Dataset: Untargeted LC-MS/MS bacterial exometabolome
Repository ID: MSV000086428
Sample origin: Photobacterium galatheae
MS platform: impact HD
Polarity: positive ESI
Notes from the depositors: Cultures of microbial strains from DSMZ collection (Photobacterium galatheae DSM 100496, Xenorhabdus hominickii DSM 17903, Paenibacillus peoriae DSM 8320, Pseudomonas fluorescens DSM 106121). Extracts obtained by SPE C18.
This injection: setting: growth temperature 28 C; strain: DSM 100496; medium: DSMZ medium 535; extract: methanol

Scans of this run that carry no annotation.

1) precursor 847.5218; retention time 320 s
693.369; 1 | 734.429; 2 | 735.425; 1 | 761.488; 1 | 829.505; 1
845.540; 1 | 847.521; 100

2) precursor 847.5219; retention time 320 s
455.248; 1 | 693.378; 1 | 734.434; 2 | 735.433; 1 | 829.503; 1
847.522; 100

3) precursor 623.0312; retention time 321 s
289.926; 5 | 331.939; 10 | 351.945; 5 | 353.945; 4 | 393.960; 17
413.968; 12 | 415.961; 9 | 455.982; 15 | 475.987; 15 | 477.983; 33
540.003; 84 | 541.007; 10 | 558.015; 29 | 623.032; 100

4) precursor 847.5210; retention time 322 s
432.236; 1 | 455.239; 1 | 693.381; 1 | 734.435; 1 | 735.439; 1
829.507; 1 | 847.521; 100

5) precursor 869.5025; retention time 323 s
388.146; 4 | 641.324; 16 | 642.329; 5 | 671.337; 3 | 795.466; 100
796.469; 40 | 797.473; 11 | 807.464; 3 | 825.477; 36 | 826.479; 16
827.480; 4

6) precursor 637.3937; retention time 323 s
407.258; 1 | 453.264; 4 | 454.271; 1 | 478.298; 1 | 479.305; 1
523.322; 1 | 524.306; 16 | 525.310; 5 | 526.311; 1 | 637.395; 100

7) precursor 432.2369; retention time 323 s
86.049; 26 | 104.950; 9 | 186.968; 9 | 297.133; 8 | 319.653; 7
334.156; 15 | 334.660; 9 | 355.169; 21 | 366.684; 13 | 369.164; 18
369.664; 14 | 375.692; 14 | 376.193; 8 | 432.237; 100

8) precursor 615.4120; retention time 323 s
86.049; 17 | 120.041; 55 | 185.100; 17 | 259.160; 22 | 272.182; 41
290.194; 59 | 291.199; 13 | 300.178; 29 | 318.192; 100 | 319.195; 25
431.283; 51 | 432.287; 15 | 474.327; 26 | 502.323; 24

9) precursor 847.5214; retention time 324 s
432.240; 1 | 693.379; 1 | 734.433; 2 | 735.432; 1 | 829.510; 1
847.521; 100

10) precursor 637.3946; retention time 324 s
337.093; 1 | 407.259; 2 | 453.267; 5 | 454.268; 2 | 478.297; 1
511.254; 1 | 523.326; 1 | 524.307; 21 | 525.310; 7 | 526.304; 1
637.395; 100

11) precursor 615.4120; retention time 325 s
86.048; 15 | 120.041; 64 | 157.100; 14 | 203.113; 14 | 259.160; 21
272.181; 43 | 287.158; 24 | 290.195; 68 | 300.181; 28 | 318.191; 100
319.196; 24 | 431.284; 51 | 474.328; 28 | 587.416; 16

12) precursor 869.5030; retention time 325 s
86.049; 3 | 388.143; 4 | 542.292; 2 | 589.365; 2 | 637.391; 2
641.327; 14 | 642.338; 5 | 643.326; 2 | 795.464; 100 | 796.466; 41
797.473; 10 | 825.477; 38 | 826.481; 13 | 827.484; 4

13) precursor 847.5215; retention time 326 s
455.240; 1 | 693.384; 1 | 734.435; 2 | 735.434; 1 | 829.508; 1
847.521; 100

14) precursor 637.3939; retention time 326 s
228.959; 1 | 337.092; 1 | 365.121; 1 | 407.257; 2 | 453.270; 3
454.268; 1 | 478.303; 1 | 524.306; 18 | 525.308; 5 | 526.308; 1
609.407; 1 | 621.152; 1 | 622.164; 1 | 637.395; 100

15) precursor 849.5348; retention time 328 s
734.432; 2 | 736.450; 2 | 847.522; 70 | 849.536; 100

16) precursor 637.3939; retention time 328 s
228.961; 4 | 337.094; 2 | 338.091; 1 | 338.195; 1 | 407.258; 1
453.264; 4 | 478.295; 2 | 506.298; 1 | 511.247; 1 | 524.305; 18
525.304; 6 | 621.148; 4 | 622.167; 1 | 637.394; 100

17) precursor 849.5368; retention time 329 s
433.246; 1 | 693.380; 1 | 736.449; 2 | 737.452; 1 | 831.526; 1
847.522; 4 | 849.537; 100

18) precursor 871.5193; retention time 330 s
388.150; 3 | 590.385; 2 | 641.323; 14 | 642.328; 4 | 795.467; 2
797.480; 100 | 798.486; 45 | 799.484; 10 | 827.492; 31 | 828.495; 13
829.494; 4 | 871.516; 2

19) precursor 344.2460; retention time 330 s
81.022; 2 | 91.008; 15 | 93.025; 2 | 109.059; 2 | 118.025; 2
119.009; 18 | 121.061; 3 | 136.039; 100 | 137.043; 12

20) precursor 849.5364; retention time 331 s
455.241; 1 | 693.381; 1 | 736.448; 2 | 737.453; 1 | 831.525; 1
847.521; 3 | 849.537; 100

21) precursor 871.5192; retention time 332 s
388.151; 4 | 437.328; 3 | 553.298; 3 | 590.388; 3 | 641.324; 16
642.334; 5 | 795.471; 3 | 797.481; 100 | 798.481; 42 | 799.483; 10
800.487; 3 | 827.491; 35 | 828.498; 14 | 871.512; 3

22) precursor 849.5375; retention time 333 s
455.240; 1 | 519.257; 1 | 693.384; 1 | 736.450; 2 | 737.456; 1
847.526; 3 | 849.537; 100

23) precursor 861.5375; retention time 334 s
519.259; 1 | 520.265; 1 | 748.455; 2 | 749.450; 1 | 861.537; 100

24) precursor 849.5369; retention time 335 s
455.241; 1 | 519.259; 2 | 520.266; 1 | 693.378; 1 | 736.451; 2
737.452; 1 | 847.519; 3 | 849.537; 100

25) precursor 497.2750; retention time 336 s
104.949; 4 | 137.022; 2 | 148.889; 2 | 186.966; 5 | 235.064; 1
273.059; 1 | 309.109; 2 | 437.242; 2 | 441.209; 29 | 442.212; 11
443.216; 3 | 497.274; 100

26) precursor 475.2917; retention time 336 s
128.918; 2 | 147.080; 4 | 228.961; 4 | 251.025; 88 | 252.029; 14
307.094; 100 | 308.095; 15 | 309.102; 2 | 325.107; 3 | 363.160; 75
364.165; 20 | 419.227; 13 | 473.346; 3

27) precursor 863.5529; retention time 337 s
455.242; 1 | 693.385; 1 | 750.466; 1 | 861.539; 22 | 863.553; 100

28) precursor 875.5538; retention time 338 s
693.381; 1 | 762.464; 1 | 875.553; 100

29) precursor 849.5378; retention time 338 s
86.049; 31 | 245.165; 34 | 284.142; 35 | 310.259; 73 | 338.256; 56
421.297; 48 | 433.259; 34 | 480.275; 44 | 498.288; 100 | 516.298; 66
591.377; 25 | 817.550; 41 | 835.561; 39 | 849.537; 65

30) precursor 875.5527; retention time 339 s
455.239; 1 | 693.380; 1 | 762.467; 1 | 763.469; 1 | 875.553; 100

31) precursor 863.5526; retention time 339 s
455.241; 1 | 637.388; 1 | 693.372; 1 | 750.465; 1 | 861.539; 8
863.553; 100

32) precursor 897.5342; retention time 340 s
388.150; 3 | 641.325; 12 | 642.326; 4 | 823.498; 100 | 824.499; 46
825.506; 11 | 826.507; 2 | 835.498; 2 | 853.509; 35 | 854.512; 19
855.515; 5

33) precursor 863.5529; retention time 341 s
693.387; 1 | 750.464; 1 | 751.480; 1 | 845.546; 1 | 861.536; 2
863.552; 100

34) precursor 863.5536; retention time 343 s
244.937; 1 | 310.256; 1 | 433.264; 1 | 519.251; 1 | 520.258; 1
750.466; 1 | 751.484; 1 | 819.520; 1 | 835.564; 1 | 845.541; 1
846.547; 1 | 861.417; 1 | 861.535; 2 | 863.554; 100

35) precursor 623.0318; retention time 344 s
228.965; 4 | 331.941; 8 | 351.949; 7 | 393.962; 14 | 413.966; 8
415.962; 8 | 455.982; 12 | 475.988; 12 | 477.984; 29 | 514.288; 5
540.002; 76 | 541.006; 10 | 558.014; 25 | 623.032; 100

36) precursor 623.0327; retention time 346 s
289.927; 5 | 331.940; 8 | 351.946; 9 | 393.959; 15 | 413.966; 12
415.963; 12 | 455.982; 13 | 457.978; 7 | 475.985; 15 | 477.984; 33
540.003; 78 | 541.005; 11 | 558.015; 35 | 623.032; 100

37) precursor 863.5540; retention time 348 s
128.914; 3 | 266.129; 3 | 272.107; 3 | 431.217; 3 | 498.284; 3
516.293; 6 | 519.257; 3 | 616.221; 3 | 722.500; 3 | 736.490; 3
750.451; 3 | 850.565; 3 | 861.538; 4 | 863.553; 100

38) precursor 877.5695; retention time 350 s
693.382; 1 | 764.481; 1 | 859.569; 1 | 875.551; 5 | 877.569; 100

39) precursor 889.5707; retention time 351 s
381.180; 3 | 437.190; 2 | 459.241; 2 | 463.193; 2 | 519.255; 4
889.571; 100

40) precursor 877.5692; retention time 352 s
693.383; 1 | 764.482; 1 | 875.555; 1 | 877.569; 100

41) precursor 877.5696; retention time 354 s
197.052; 1 | 299.179; 1 | 693.381; 1 | 734.470; 1 | 764.480; 1
765.487; 1 | 860.562; 1 | 875.550; 3 | 877.569; 100

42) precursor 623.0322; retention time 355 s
331.939; 6 | 351.946; 7 | 393.960; 18 | 413.968; 11 | 415.967; 10
455.980; 17 | 475.991; 16 | 477.983; 26 | 514.284; 4 | 540.002; 87
541.008; 11 | 558.017; 28 | 623.032; 100

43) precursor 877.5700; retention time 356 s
299.176; 1 | 338.294; 1 | 433.262; 1 | 439.148; 1 | 480.271; 1
498.288; 1 | 516.294; 1 | 519.254; 1 | 693.382; 1 | 734.464; 1
764.481; 2 | 765.483; 1 | 875.564; 4 | 877.569; 100

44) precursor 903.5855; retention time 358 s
228.962; 1 | 299.175; 1 | 381.185; 1 | 463.202; 1 | 760.485; 1
790.493; 1 | 791.494; 1 | 825.514; 1 | 826.510; 1 | 856.523; 1
903.584; 100

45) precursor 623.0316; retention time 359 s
289.924; 5 | 291.921; 6 | 331.939; 7 | 351.946; 5 | 393.961; 17
413.967; 14 | 415.964; 14 | 455.982; 14 | 475.990; 15 | 477.985; 33
540.002; 86 | 541.005; 10 | 558.014; 25 | 623.032; 100

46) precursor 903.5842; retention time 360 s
299.182; 1 | 455.244; 1 | 675.375; 1 | 734.475; 1 | 760.486; 1
790.497; 2 | 791.488; 1 | 859.569; 1 | 885.574; 1 | 903.583; 100

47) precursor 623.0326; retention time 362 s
115.046; 4 | 289.925; 4 | 331.938; 8 | 393.961; 14 | 413.969; 14
415.961; 12 | 455.975; 10 | 457.978; 4 | 475.985; 14 | 477.986; 30
540.005; 72 | 541.007; 8 | 558.016; 20 | 623.032; 100

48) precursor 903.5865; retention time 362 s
228.961; 1 | 313.193; 2 | 641.331; 1 | 748.494; 2 | 760.485; 4
765.471; 1 | 818.489; 1 | 859.550; 1 | 903.585; 100

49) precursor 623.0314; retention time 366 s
289.925; 6 | 331.938; 9 | 351.944; 6 | 393.960; 21 | 413.970; 13
415.964; 12 | 455.979; 13 | 457.977; 8 | 475.987; 19 | 477.984; 44
540.003; 90 | 541.004; 9 | 558.015; 25 | 623.032; 100

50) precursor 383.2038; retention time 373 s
104.951; 13 | 177.061; 5 | 181.058; 5 | 184.859; 25 | 185.861; 5
237.091; 5 | 301.195; 100 | 302.201; 12 | 323.129; 10 | 342.224; 5
381.202; 6

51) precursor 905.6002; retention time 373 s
327.215; 1 | 519.248; 2 | 734.470; 2 | 748.500; 1 | 760.482; 2
761.499; 2 | 765.463; 2 | 792.530; 2 | 903.575; 2 | 905.601; 100

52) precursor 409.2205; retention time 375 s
104.948; 11 | 160.986; 4 | 163.042; 4 | 181.054; 3 | 184.857; 10
186.968; 6 | 209.053; 3 | 221.090; 3 | 327.213; 100 | 328.217; 17
349.158; 4 | 349.188; 3 | 407.178; 4 | 409.221; 3

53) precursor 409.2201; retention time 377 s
104.949; 16 | 151.039; 3 | 184.860; 4 | 186.966; 3 | 221.087; 3
223.073; 3 | 237.087; 5 | 251.064; 3 | 327.212; 100 | 328.217; 15
329.149; 3 | 407.167; 3 | 407.190; 4 | 407.221; 3

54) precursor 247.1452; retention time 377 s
83.011; 5 | 104.949; 14 | 107.018; 12 | 107.924; 7 | 124.049; 100
125.052; 7 | 148.051; 29 | 165.090; 6 | 184.861; 7

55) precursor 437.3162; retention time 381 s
122.061; 5 | 123.000; 5 | 184.857; 5 | 191.035; 5 | 239.138; 18
283.244; 9 | 295.138; 5 | 315.177; 5 | 340.311; 7 | 434.376; 5
435.195; 7 | 435.262; 6 | 435.353; 5 | 437.317; 100

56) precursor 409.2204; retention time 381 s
104.949; 14 | 128.919; 5 | 184.858; 17 | 185.866; 3 | 186.967; 3
323.124; 4 | 327.213; 100 | 328.215; 29 | 329.150; 3 | 329.218; 5
351.170; 3 | 407.192; 8 | 407.233; 6 | 407.335; 3

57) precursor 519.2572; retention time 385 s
104.947; 2 | 184.863; 4 | 186.963; 2 | 261.122; 36 | 262.125; 4
263.128; 1 | 291.215; 1 | 381.290; 1 | 437.322; 3 | 444.372; 2
459.380; 2 | 517.385; 2 | 517.466; 4 | 519.258; 100

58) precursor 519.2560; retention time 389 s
123.076; 2 | 128.916; 1 | 132.951; 2 | 184.861; 10 | 446.394; 3
461.391; 2 | 517.376; 3 | 517.463; 2 | 519.257; 100

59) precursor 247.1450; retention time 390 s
80.898; 6 | 83.012; 5 | 104.949; 7 | 107.018; 9 | 124.048; 100
148.052; 27 | 184.858; 10 | 189.087; 5

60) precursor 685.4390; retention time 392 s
184.859; 6 | 219.186; 2 | 340.290; 2 | 346.774; 3 | 387.178; 2
519.258; 17 | 520.255; 5 | 523.473; 3 | 543.441; 2 | 547.471; 2
549.492; 13 | 685.438; 100

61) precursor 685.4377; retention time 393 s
95.041; 2 | 123.004; 2 | 123.076; 2 | 135.088; 2 | 184.859; 2
219.234; 1 | 230.097; 2 | 242.827; 2 | 346.776; 3 | 519.257; 12
520.254; 1 | 547.474; 4 | 549.485; 12 | 685.439; 100

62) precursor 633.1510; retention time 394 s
167.024; 8 | 184.859; 22 | 211.070; 8 | 223.037; 11 | 225.022; 13
299.051; 10 | 301.050; 10 | 329.227; 69 | 355.060; 18 | 356.063; 13
357.058; 27 | 373.091; 8 | 631.483; 15 | 633.151; 100

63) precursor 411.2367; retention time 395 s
104.948; 11 | 166.977; 3 | 184.863; 7 | 207.069; 5 | 329.229; 100
330.235; 11 | 352.168; 3 | 409.210; 5 | 409.350; 17

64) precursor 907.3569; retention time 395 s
124.048; 1 | 247.146; 1 | 515.195; 1 | 726.512; 1 | 765.478; 1
766.477; 1 | 768.300; 1 | 886.384; 1 | 887.365; 1 | 905.599; 1
907.357; 100

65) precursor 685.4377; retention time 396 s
163.974; 2 | 177.061; 1 | 184.861; 4 | 197.052; 1 | 255.097; 1
266.870; 1 | 499.286; 1 | 519.254; 6 | 520.256; 2 | 523.469; 1
549.482; 6 | 683.446; 2 | 683.530; 1 | 685.437; 100

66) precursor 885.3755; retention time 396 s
119.045; 54 | 377.043; 6 | 455.098; 11 | 649.214; 20 | 650.210; 6
689.241; 19 | 690.245; 8 | 729.276; 7 | 767.295; 41 | 768.294; 21
769.298; 8 | 807.329; 31 | 808.333; 18 | 885.375; 100

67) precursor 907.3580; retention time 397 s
119.046; 1 | 124.046; 1 | 247.147; 1 | 284.799; 1 | 413.198; 1
571.285; 1 | 765.467; 2 | 766.491; 1 | 768.280; 1 | 787.807; 1
886.378; 1 | 887.382; 1 | 907.357; 100

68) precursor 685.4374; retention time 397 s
163.976; 2 | 184.860; 2 | 230.087; 1 | 271.096; 1 | 279.173; 1
337.099; 2 | 446.701; 1 | 519.258; 6 | 520.261; 3 | 549.487; 9
685.438; 100

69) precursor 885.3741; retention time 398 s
119.045; 63 | 377.037; 10 | 495.128; 10 | 571.164; 7 | 649.209; 11
650.219; 11 | 689.243; 23 | 690.246; 8 | 748.483; 8 | 767.293; 45
768.290; 17 | 807.321; 31 | 808.327; 20 | 885.379; 100

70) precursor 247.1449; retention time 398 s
83.010; 6 | 107.018; 5 | 124.048; 100 | 125.051; 10 | 148.053; 26
165.082; 8 | 184.862; 16 | 185.860; 7

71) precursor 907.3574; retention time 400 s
124.046; 4 | 184.856; 2 | 225.853; 1 | 247.149; 3 | 279.100; 1
342.776; 1 | 685.425; 1 | 765.467; 7 | 766.488; 3 | 767.474; 2
905.605; 2 | 907.358; 100

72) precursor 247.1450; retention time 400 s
80.900; 6 | 83.012; 5 | 95.038; 5 | 104.949; 16 | 107.022; 8
124.048; 100 | 125.048; 5 | 148.050; 23 | 165.078; 7 | 184.860; 16

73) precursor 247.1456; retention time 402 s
65.987; 5 | 83.012; 10 | 107.017; 9 | 124.047; 100 | 125.047; 6
148.051; 36 | 165.080; 6 | 184.861; 22 | 185.865; 5

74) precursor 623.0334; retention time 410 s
184.860; 13 | 353.943; 11 | 393.961; 15 | 395.962; 6 | 413.967; 14
415.961; 15 | 455.979; 19 | 475.990; 13 | 477.986; 32 | 540.003; 81
541.009; 11 | 558.012; 35 | 620.440; 6 | 623.033; 100

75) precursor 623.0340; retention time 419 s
184.860; 29 | 291.919; 8 | 329.937; 7 | 351.946; 8 | 353.949; 8
393.964; 17 | 413.971; 10 | 455.981; 17 | 475.987; 18 | 477.980; 22
514.282; 9 | 540.003; 92 | 558.010; 34 | 623.035; 100

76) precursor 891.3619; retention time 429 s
163.977; 1 | 179.073; 1 | 184.858; 1 | 230.119; 1 | 269.982; 1
303.798; 1 | 346.773; 1 | 415.133; 2 | 416.146; 1 | 470.152; 1
499.198; 1 | 712.489; 1 | 891.361; 100

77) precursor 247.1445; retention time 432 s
80.898; 11 | 104.948; 8 | 107.019; 8 | 124.048; 100 | 125.047; 4
148.053; 20 | 184.861; 11

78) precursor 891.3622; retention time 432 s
195.071; 2 | 223.072; 2 | 284.798; 3 | 338.906; 2 | 415.132; 5
587.546; 2 | 712.503; 2 | 749.486; 2 | 887.575; 2 | 891.362; 100

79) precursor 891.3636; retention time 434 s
184.862; 5 | 186.968; 3 | 221.053; 3 | 242.821; 3 | 284.792; 4
329.155; 2 | 415.138; 6 | 499.194; 2 | 514.210; 3 | 712.493; 3
748.520; 4 | 891.363; 100

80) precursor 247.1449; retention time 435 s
80.899; 7 | 83.012; 8 | 107.016; 5 | 124.047; 100 | 125.051; 6
148.051; 10 | 165.078; 5 | 166.972; 5 | 184.858; 17 | 196.097; 6

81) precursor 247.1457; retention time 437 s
83.013; 5 | 104.950; 8 | 107.016; 12 | 124.048; 100 | 148.053; 25
165.081; 11 | 166.979; 9 | 184.859; 15

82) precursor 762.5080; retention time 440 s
100.069; 11 | 102.085; 9 | 163.974; 11 | 167.948; 10 | 184.861; 7
185.960; 6 | 198.947; 11 | 441.233; 11 | 506.264; 8 | 519.251; 9
625.522; 8 | 685.437; 38 | 760.490; 27 | 762.508; 100

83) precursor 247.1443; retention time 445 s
80.900; 5 | 83.012; 8 | 104.950; 7 | 107.016; 8 | 124.048; 100
125.051; 8 | 148.051; 30 | 165.083; 5 | 184.859; 11 | 186.858; 6
189.084; 5

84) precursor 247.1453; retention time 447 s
82.897; 6 | 83.011; 9 | 104.950; 8 | 107.016; 9 | 124.048; 100
148.054; 19 | 149.052; 7 | 165.080; 6 | 166.973; 4 | 184.863; 10
245.048; 4

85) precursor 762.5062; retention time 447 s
102.084; 15 | 120.926; 6 | 163.976; 11 | 167.943; 8 | 184.859; 9
198.947; 9 | 441.230; 7 | 478.230; 7 | 519.264; 10 | 603.533; 10
685.439; 44 | 723.504; 7 | 760.489; 25 | 762.505; 100

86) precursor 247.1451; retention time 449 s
65.981; 5 | 80.897; 5 | 82.898; 11 | 104.948; 21 | 124.047; 100
148.053; 20 | 149.056; 8 | 165.079; 10 | 166.969; 5 | 184.862; 9

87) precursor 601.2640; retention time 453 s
104.947; 3 | 132.951; 4 | 137.026; 4 | 184.860; 6 | 186.969; 6
254.960; 5 | 329.147; 3 | 486.252; 4 | 519.258; 100 | 520.262; 36
521.263; 6 | 599.337; 7 | 599.423; 4 | 599.523; 5

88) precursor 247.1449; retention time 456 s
124.048; 100 | 125.052; 7 | 148.051; 15 | 149.054; 6 | 165.083; 5
184.860; 12

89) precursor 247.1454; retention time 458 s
80.901; 12 | 104.950; 9 | 107.018; 8 | 124.048; 100 | 148.051; 33
162.014; 5 | 165.084; 8 | 166.976; 5 | 184.861; 12 | 189.084; 6

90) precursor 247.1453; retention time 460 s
80.900; 7 | 104.949; 13 | 124.048; 100 | 125.051; 5 | 148.052; 25
165.081; 10 | 166.976; 4 | 184.857; 5 | 189.090; 5

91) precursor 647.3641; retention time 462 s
104.949; 1 | 132.947; 2 | 137.031; 1 | 174.999; 1 | 184.861; 2
186.966; 1 | 337.088; 3 | 338.089; 1 | 549.268; 2 | 587.549; 4
645.357; 2 | 645.485; 2 | 645.525; 2 | 647.365; 100
